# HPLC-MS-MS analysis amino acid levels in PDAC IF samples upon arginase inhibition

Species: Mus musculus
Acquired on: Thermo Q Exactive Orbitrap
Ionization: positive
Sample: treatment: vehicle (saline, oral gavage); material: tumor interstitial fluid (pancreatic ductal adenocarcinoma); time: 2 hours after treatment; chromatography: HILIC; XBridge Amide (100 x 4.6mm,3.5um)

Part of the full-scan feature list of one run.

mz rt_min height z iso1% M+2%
198.053 7.25 5.3e4 - - -
138.999 7.25 5.1e4 - - -
287.062 7.28 5.9e5 1 11 -
319.010 7.28 4.3e5 - - -
301.152 7.28 1.9e5 - - -
346.331 7.28 1.4e5 - - -
89.107 7.28 1.3e5 - - -
410.717 7.28 9.0e4 - - -
200.164 7.28 8.9e4 - - -
321.008 7.28 8.3e4 - - -
76.076 7.28 7.1e4 - - -
184.181 7.28 7.0e4 - - -
91.052 7.28 6.0e4 - - -
239.149 7.28 5.8e4 - - -
230.138 7.30 4.3e5 - - -
88.076 7.30 2.3e5 - - -
100.076 7.30 2.0e5 - - -
487.177 7.30 2.0e5 - - -
485.190 7.30 1.2e5 - - -
187.036 7.30 1.2e5 - - -
131.081 7.30 9.2e4 - - -
360.995 7.30 7.9e4 - - -
257.074 7.30 7.1e4 - - -
375.098 7.30 7.0e4 - - -
219.136 7.30 6.5e4 - - -
169.133 7.30 6.2e4 - - -
233.042 7.30 5.7e4 - - -
337.142 7.30 5.1e4 - - -
99.055 7.30 4.1e4 - - -
165.113 7.30 3.9e4 - - -
183.112 7.30 3.6e4 - - -
273.048 7.33 3.5e5 - - -
124.087 7.33 3.2e5 - - -
136.062 7.33 3.1e5 - - -
227.222 7.33 2.9e5 - - -
340.102 7.33 2.4e5 - - -
331.988 7.33 1.8e5 3 67 -
172.096 7.33 1.4e5 - - -
139.098 7.33 1.3e5 - - -
470.369 7.33 1.1e5 - - -
